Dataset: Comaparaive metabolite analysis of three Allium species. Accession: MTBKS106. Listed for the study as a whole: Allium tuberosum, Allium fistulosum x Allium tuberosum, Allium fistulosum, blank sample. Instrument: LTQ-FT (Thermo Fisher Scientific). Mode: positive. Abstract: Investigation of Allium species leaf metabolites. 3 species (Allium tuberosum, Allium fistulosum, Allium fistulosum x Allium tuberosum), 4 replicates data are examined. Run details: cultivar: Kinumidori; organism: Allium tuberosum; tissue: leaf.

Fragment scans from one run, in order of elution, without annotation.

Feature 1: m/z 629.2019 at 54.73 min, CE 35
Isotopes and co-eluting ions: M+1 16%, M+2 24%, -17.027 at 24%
285.118:6 309.076:6 328.943:8 415.253:14 569.293:5 596.679:4 597.388:8 610.675:16 611.277:100 612.236:7

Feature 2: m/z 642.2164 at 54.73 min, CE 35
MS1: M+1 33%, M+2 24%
207.134:13 223.009:20 267.000:30 281.151:12 297.012:7 341.112:10 355.008:74 370.959:100 429.046:23 444.912:41

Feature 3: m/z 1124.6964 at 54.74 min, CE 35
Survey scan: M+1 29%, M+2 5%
864.548:2 994.629:5 995.672:8 1038.719:3 1065.643:52 1066.654:100 1067.678:4 1096.687:3 1105.678:11 1106.695:25

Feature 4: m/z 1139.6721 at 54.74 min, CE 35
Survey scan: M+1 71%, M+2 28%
879.507:1 1010.575:4 1053.736:3 1081.624:100 1082.667:8 1111.753:2 1121.621:38 1122.599:4

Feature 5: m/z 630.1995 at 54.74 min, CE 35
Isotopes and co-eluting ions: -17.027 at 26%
330.181:5 360.852:5 416.459:8 537.263:5 568.510:5 569.276:8 597.384:12 598.333:9 611.522:46 612.306:100

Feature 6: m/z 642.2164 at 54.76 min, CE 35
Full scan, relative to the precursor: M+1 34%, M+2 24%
207.030:13 223.068:21 267.102:29 281.101:13 340.990:11 355.025:75 371.042:100 429.056:24 444.865:38 592.652:8

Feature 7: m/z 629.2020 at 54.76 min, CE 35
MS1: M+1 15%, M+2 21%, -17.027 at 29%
284.977:8 328.975:9 355.215:8 370.986:9 415.295:11 569.409:7 597.361:8 610.526:19 611.241:100 612.206:20

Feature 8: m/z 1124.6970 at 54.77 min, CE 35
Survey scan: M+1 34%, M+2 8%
994.611:5 995.640:7 1037.661:3 1038.574:4 1065.693:80 1066.678:100 1067.695:5 1096.710:4 1105.635:16 1106.681:23

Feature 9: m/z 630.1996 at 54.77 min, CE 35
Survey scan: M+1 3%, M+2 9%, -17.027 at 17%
537.416:23 554.535:12 555.461:10 569.297:19 583.431:10 597.243:12 611.657:64 612.380:100 613.621:11 620.968:13

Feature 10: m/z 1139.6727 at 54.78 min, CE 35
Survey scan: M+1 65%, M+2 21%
879.474:1 914.595:1 1010.564:4 1053.737:3 1077.714:1 1081.591:100 1082.639:7 1111.619:2 1121.609:37 1122.599:3

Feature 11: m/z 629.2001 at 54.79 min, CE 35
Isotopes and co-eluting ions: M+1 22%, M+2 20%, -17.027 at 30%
285.188:3 329.050:10 415.221:11 526.564:3 567.323:3 583.541:4 586.509:6 597.327:3 611.170:100 612.191:7

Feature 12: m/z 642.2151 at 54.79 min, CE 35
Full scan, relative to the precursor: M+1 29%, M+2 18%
207.100:15 223.080:19 267.049:27 281.132:11 341.084:9 355.038:77 370.979:100 429.024:25 444.901:42 592.714:8
